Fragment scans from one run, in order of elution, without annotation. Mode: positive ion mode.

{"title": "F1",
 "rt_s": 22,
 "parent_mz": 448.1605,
 "mzs": [195.086, 215.094, 216.095, 274.108, 275.109, 276.112, 402.155, 403.157, 430.146, 448.160],
 "intensities": [7, 22, 5, 100, 16, 4, 58, 15, 5, 91]}

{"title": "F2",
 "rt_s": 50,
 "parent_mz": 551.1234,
 "mzs": [89.039, 117.034, 135.045, 145.027, 163.039, 164.041, 195.087, 196.090, 377.082, 393.049, 411.061, 429.071, 430.073],
 "intensities": [3, 3, 7, 10, 100, 7, 54, 6, 5, 7, 10, 15, 4]}

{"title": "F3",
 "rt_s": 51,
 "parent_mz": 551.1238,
 "mzs": [117.036, 135.043, 145.028, 163.039, 164.042, 195.088, 196.091, 197.093, 273.027, 333.023, 365.049, 393.048, 411.059, 429.073],
 "intensities": [3, 9, 9, 100, 8, 63, 6, 3, 4, 3, 3, 7, 6, 14]}

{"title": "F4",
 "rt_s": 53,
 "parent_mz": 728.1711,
 "mzs": [163.039, 164.043, 185.022, 197.042, 215.052, 359.074, 377.085, 378.087],
 "intensities": [59, 6, 8, 4, 14, 7, 100, 14]}

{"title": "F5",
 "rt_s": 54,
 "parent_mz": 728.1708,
 "mzs": [163.039, 164.043, 185.020, 197.040, 215.053, 355.103, 359.076, 377.084, 378.090, 429.070],
 "intensities": [55, 8, 7, 3, 12, 3, 5, 100, 14, 4]}

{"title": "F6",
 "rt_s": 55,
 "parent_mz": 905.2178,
 "mzs": [163.011, 163.038, 164.041, 551.136, 552.145, 553.143, 585.107, 729.139, 747.148, 748.157, 765.149],
 "intensities": [6, 100, 12, 25, 5, 8, 5, 6, 34, 18, 12]}

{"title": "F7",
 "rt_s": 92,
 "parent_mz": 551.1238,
 "mzs": [117.032, 135.042, 138.067, 145.025, 163.039, 164.041, 195.087, 196.090, 197.129, 249.028, 267.036, 363.060, 393.055, 405.069, 411.059, 429.073],
 "intensities": [3, 6, 3, 8, 100, 16, 61, 6, 9, 5, 4, 3, 3, 5, 6, 3]}

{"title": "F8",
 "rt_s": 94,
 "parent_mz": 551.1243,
 "mzs": [135.044, 145.030, 163.038, 164.042, 195.088, 196.089, 197.128, 231.016, 249.030, 393.047, 405.073, 411.058, 429.067],
 "intensities": [6, 5, 100, 10, 58, 5, 16, 4, 5, 3, 3, 6, 4]}

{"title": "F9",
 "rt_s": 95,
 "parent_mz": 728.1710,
 "mzs": [163.038, 164.041, 215.052, 355.100, 374.080, 377.084, 378.087],
 "intensities": [36, 5, 10, 4, 7, 100, 13]}

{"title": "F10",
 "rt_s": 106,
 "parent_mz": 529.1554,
 "mzs": [117.035, 135.045, 145.028, 163.039, 164.043, 526.207],
 "intensities": [5, 10, 15, 100, 20, 4]}

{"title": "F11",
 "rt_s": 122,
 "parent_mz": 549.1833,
 "mzs": [138.066, 163.039, 195.088, 196.090],
 "intensities": [5, 24, 100, 11]}

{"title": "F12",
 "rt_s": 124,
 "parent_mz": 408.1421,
 "mzs": [122.043, 135.030, 138.066, 144.037, 149.080, 153.042, 163.037, 166.045, 175.051, 194.081, 195.060, 195.088, 196.048, 196.091, 201.073, 204.060, 210.076, 214.064, 216.064, 217.071, 223.069, 232.071, 233.073, 234.070, 235.078, 241.078, 242.080, 243.075, 251.042, 255.040, 269.055, 273.052, 287.065, 320.105, 321.107, 406.174],
 "intensities": [6, 4, 14, 27, 5, 16, 5, 31, 15, 13, 10, 83, 8, 7, 6, 29, 20, 6, 4, 45, 16, 100, 6, 4, 13, 90, 9, 4, 5, 6, 12, 10, 18, 39, 4, 4]}

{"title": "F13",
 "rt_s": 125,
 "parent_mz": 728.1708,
 "mzs": [163.039, 374.076, 377.084, 378.088, 585.114],
 "intensities": [31, 6, 100, 12, 3]}

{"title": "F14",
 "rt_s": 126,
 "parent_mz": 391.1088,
 "mzs": [138.066, 163.039, 195.087, 196.090],
 "intensities": [17, 4, 100, 10]}

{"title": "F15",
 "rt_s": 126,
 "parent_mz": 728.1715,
 "mzs": [163.039, 374.077, 377.084, 378.087, 585.113],
 "intensities": [29, 5, 100, 12, 4]}

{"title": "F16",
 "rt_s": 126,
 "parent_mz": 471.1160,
 "mzs": [89.039, 117.034, 135.043, 145.030, 146.033, 163.038, 164.042, 167.001, 185.013, 195.086, 196.090, 213.007, 231.021, 237.003, 249.027, 255.018, 273.029, 279.040, 297.052, 315.059, 323.047, 334.016, 335.015, 359.067, 387.071, 393.048, 405.071, 411.059, 423.073, 429.070],
 "intensities": [3, 4, 13, 12, 3, 100, 11, 5, 4, 34, 5, 4, 4, 4, 6, 6, 16, 3, 6, 9, 3, 6, 5, 4, 5, 6, 4, 13, 4, 10]}

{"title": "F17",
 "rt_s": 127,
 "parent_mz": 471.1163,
 "mzs": [84.960, 117.035, 135.043, 136.049, 145.029, 163.039, 164.045, 189.007, 195.087, 196.088, 213.006, 230.997, 231.017, 237.006, 249.029, 255.017, 273.030, 291.031, 297.050, 315.056, 318.991, 323.039, 332.017, 333.028, 334.011, 335.019, 341.052, 352.020, 359.061, 369.049, 393.043, 411.062, 429.070, 447.080, 469.162],
 "intensities": [4, 5, 15, 3, 19, 100, 10, 4, 33, 7, 9, 4, 10, 7, 11, 8, 19, 4, 8, 4, 4, 5, 5, 7, 31, 28, 5, 4, 5, 4, 6, 13, 17, 8, 3]}

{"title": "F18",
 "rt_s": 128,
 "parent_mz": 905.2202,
 "mzs": [145.027, 163.039, 164.041, 195.087, 196.094, 283.060, 343.080, 357.007, 374.076, 375.082, 387.036, 411.061, 429.073, 517.134, 548.065, 549.065, 551.126, 551.626, 552.129, 552.632, 567.104, 585.113, 586.116, 603.125, 747.144, 748.146, 749.162],
 "intensities": [3, 100, 8, 47, 6, 8, 4, 7, 60, 8, 8, 5, 6, 10, 3, 7, 42, 33, 16, 4, 4, 17, 6, 3, 24, 10, 4]}

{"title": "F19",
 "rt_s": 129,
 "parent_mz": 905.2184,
 "mzs": [163.039, 164.043, 195.087, 196.092, 233.043, 283.059, 325.071, 343.084, 355.999, 357.003, 368.018, 374.076, 375.079, 387.039, 388.041, 411.061, 429.072, 517.137, 548.062, 549.068, 551.126, 551.625, 552.133, 555.081, 567.101, 585.110, 586.123, 747.144, 748.144, 749.145],
 "intensities": [100, 13, 52, 6, 3, 11, 6, 6, 3, 15, 4, 51, 7, 8, 4, 4, 6, 9, 5, 11, 33, 19, 6, 3, 6, 18, 3, 25, 10, 4]}

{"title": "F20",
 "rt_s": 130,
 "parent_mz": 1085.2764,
 "mzs": [163.039, 374.077, 377.085, 378.088, 551.122, 551.623, 552.128, 747.144],
 "intensities": [23, 13, 100, 17, 12, 6, 4, 9]}

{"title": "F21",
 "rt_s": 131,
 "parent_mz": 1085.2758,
 "mzs": [163.039, 374.076, 377.084, 378.088, 379.088, 551.126, 747.142, 748.148],
 "intensities": [17, 5, 100, 18, 3, 5, 9, 3]}

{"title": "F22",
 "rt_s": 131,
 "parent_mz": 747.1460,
 "mzs": [163.040, 177.053, 197.045, 199.035, 215.051, 237.007, 333.033, 359.069, 373.088, 377.084, 378.086, 391.100, 392.104, 393.045, 393.112, 411.059, 429.072, 430.069, 523.076, 555.083, 567.103, 573.086, 591.103, 730.154, 747.142],
 "intensities": [14, 9, 3, 7, 18, 4, 5, 3, 5, 76, 12, 100, 23, 3, 4, 11, 17, 3, 3, 6, 4, 4, 3, 5, 18]}

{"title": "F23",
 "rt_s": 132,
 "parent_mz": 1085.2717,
 "mzs": [163.039, 374.076, 377.084, 378.088, 379.090, 747.142],
 "intensities": [18, 3, 100, 19, 3, 7]}

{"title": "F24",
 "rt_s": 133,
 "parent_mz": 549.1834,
 "mzs": [135.044, 138.066, 145.027, 163.039, 164.041, 195.087, 196.090, 429.070],
 "intensities": [4, 5, 3, 58, 6, 100, 12, 4]}

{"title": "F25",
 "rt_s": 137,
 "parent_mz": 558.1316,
 "mzs": [117.031, 135.043, 145.029, 163.039, 164.044, 177.054, 195.088, 276.976, 409.017, 411.058, 429.070, 556.186],
 "intensities": [5, 13, 36, 100, 6, 36, 20, 7, 5, 7, 17, 4]}

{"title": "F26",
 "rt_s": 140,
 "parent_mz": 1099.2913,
 "mzs": [163.041, 177.054, 377.085, 378.084, 391.099, 392.104, 393.111, 731.177, 747.142, 748.152, 761.173, 763.113],
 "intensities": [25, 28, 63, 14, 100, 21, 5, 5, 28, 12, 6, 5]}

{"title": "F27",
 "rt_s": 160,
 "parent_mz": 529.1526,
 "mzs": [135.044, 145.030, 163.039, 164.040, 194.083, 195.088, 527.196],
 "intensities": [12, 8, 100, 7, 6, 39, 4]}

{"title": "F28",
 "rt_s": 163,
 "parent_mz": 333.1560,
 "mzs": [83.051, 84.044, 111.044, 117.032, 120.080, 135.043, 145.028, 163.039, 181.048, 186.091, 217.091, 231.113, 232.107, 331.136, 331.164],
 "intensities": [4, 7, 16, 7, 58, 14, 16, 100, 5, 8, 4, 23, 4, 4, 8]}

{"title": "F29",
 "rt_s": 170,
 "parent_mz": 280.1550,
 "mzs": [117.034, 145.027, 146.034, 149.059, 177.055, 206.058, 221.080, 222.083, 278.137],
 "intensities": [8, 40, 3, 8, 51, 10, 100, 10, 4]}

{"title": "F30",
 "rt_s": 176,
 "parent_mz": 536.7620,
 "mzs": [110.071, 129.063, 137.022, 139.038, 147.049, 161.060, 163.040, 164.043, 166.096, 167.086, 181.100, 191.034, 195.084, 233.045, 240.097, 241.052, 242.054, 255.064, 256.069, 265.048, 283.061, 284.062, 285.063, 301.069, 307.179, 325.071, 326.074, 534.207, 535.199, 535.232, 536.763],
 "intensities": [4, 4, 20, 6, 3, 4, 22, 4, 6, 3, 7, 4, 6, 4, 6, 9, 6, 20, 3, 17, 100, 11, 5, 15, 8, 41, 7, 6, 4, 4, 4]}

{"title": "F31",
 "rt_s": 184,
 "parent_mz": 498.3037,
 "mzs": [86.095, 127.035, 135.044, 145.029, 147.044, 158.091, 163.038, 164.043, 166.087, 175.120, 177.049, 183.112, 215.070, 243.065, 271.178, 325.117, 495.191, 496.164, 496.203, 496.253, 498.303],
 "intensities": [6, 5, 9, 18, 9, 5, 100, 11, 6, 6, 6, 8, 7, 8, 5, 15, 10, 10, 16, 5, 23]}

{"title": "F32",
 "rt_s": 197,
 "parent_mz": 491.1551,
 "mzs": [137.023, 137.060, 138.027, 138.057, 143.048, 161.061, 163.040, 189.054, 207.064, 211.142, 225.089, 242.055, 253.086, 255.066, 257.078, 258.084, 269.079, 271.095, 272.098, 297.075, 297.120, 298.078, 299.081, 488.190, 489.182],
 "intensities": [100, 7, 8, 5, 4, 10, 13, 21, 3, 8, 4, 7, 4, 3, 18, 3, 6, 15, 4, 30, 4, 8, 3, 3, 6]}

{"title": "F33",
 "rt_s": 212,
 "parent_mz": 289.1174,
 "mzs": [160.073, 163.037, 202.086, 213.103, 214.080, 228.092, 229.097, 230.103, 231.107, 243.112, 244.121, 271.103, 289.118],
 "intensities": [3, 4, 3, 8, 4, 3, 100, 48, 7, 9, 6, 4, 25]}

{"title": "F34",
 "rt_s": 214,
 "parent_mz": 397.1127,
 "mzs": [117.033, 135.044, 136.073, 145.028, 163.039, 164.042, 195.086, 395.148],
 "intensities": [8, 16, 4, 14, 100, 11, 3, 5]}

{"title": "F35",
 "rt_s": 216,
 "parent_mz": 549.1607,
 "mzs": [137.024, 145.028, 153.056, 163.038, 175.042, 177.057, 177.101, 184.106, 215.032, 237.053, 241.048, 242.057, 255.064, 257.081, 265.047, 266.050, 269.079, 270.082, 271.098, 283.060, 284.060, 297.075, 298.078, 313.069, 313.125, 315.086, 325.071, 326.065, 356.118, 372.129, 372.184, 505.279, 528.232, 546.168, 546.232, 547.225],
 "intensities": [12, 5, 25, 21, 5, 5, 5, 10, 7, 9, 17, 8, 28, 5, 30, 5, 20, 10, 5, 41, 7, 100, 13, 6, 4, 11, 23, 5, 5, 5, 4, 5, 6, 6, 12, 10]}

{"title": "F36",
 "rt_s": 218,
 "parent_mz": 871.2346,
 "mzs": [135.044, 163.039, 164.043, 217.070, 233.043, 283.060, 284.063, 301.069, 325.074, 337.090, 343.080, 373.167, 499.122, 515.121, 517.131, 518.138, 867.395, 868.263, 868.382, 868.921, 869.279, 869.329],
 "intensities": [7, 100, 5, 7, 4, 27, 6, 7, 18, 11, 11, 4, 6, 4, 11, 7, 5, 6, 4, 3, 7, 6]}

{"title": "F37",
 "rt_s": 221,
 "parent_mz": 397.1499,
 "mzs": [91.055, 119.046, 145.031, 147.042, 148.046, 149.062, 163.038, 175.056, 177.058, 201.058, 203.071, 205.077, 216.099, 232.093, 234.110, 250.102, 254.105, 314.130, 322.108, 347.103, 354.111, 380.148, 395.151],
 "intensities": [6, 14, 6, 100, 6, 7, 14, 9, 7, 6, 7, 7, 7, 6, 6, 7, 5, 5, 6, 6, 6, 8, 6]}

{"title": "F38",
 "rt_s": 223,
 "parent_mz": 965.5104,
 "mzs": [145.049, 163.060, 229.122, 239.179, 257.153, 285.185, 286.188, 303.195, 304.198],
 "intensities": [5, 4, 5, 8, 4, 100, 21, 43, 9]}

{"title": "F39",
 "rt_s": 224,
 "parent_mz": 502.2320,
 "mzs": [120.081, 135.046, 137.026, 137.056, 145.049, 147.047, 163.040, 177.053, 179.042, 186.094, 188.071, 197.132, 200.044, 203.057, 215.067, 225.129, 229.119, 239.110, 239.179, 254.107, 267.104, 267.175, 272.108, 285.113, 285.184, 296.078, 297.072, 308.092, 310.104, 311.091, 312.099, 331.084, 351.135, 419.171, 499.172, 500.189],
 "intensities": [24, 23, 29, 44, 36, 22, 77, 22, 28, 25, 23, 22, 29, 43, 23, 25, 27, 24, 60, 24, 24, 27, 22, 23, 100, 29, 22, 24, 27, 56, 29, 24, 37, 31, 37, 85]}

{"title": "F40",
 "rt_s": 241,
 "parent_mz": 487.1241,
 "mzs": [86.098, 101.070, 114.055, 131.117, 133.062, 137.022, 137.060, 147.043, 151.038, 161.060, 163.039, 189.054, 190.061, 191.082, 195.087, 197.127, 207.061, 227.139, 242.149, 244.164, 245.115, 251.069, 269.085, 279.066, 297.074, 299.094, 313.071, 314.074, 355.197, 441.117, 442.125, 484.198, 485.222, 487.124],
 "intensities": [15, 5, 3, 6, 4, 6, 21, 4, 4, 15, 10, 100, 4, 3, 6, 11, 5, 19, 12, 11, 4, 4, 3, 6, 16, 9, 54, 13, 6, 14, 5, 4, 6, 34]}

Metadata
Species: Coffea arabica
Instrument: maXis
Method: C18 reverse phase UHPLC, maXis Impact HD, ESI positive
Material: brewed liquid coffee
Coffee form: ground
Latitude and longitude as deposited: 32.87 N, 117.23 W
Extract: ethanol-water (9:1)
Title: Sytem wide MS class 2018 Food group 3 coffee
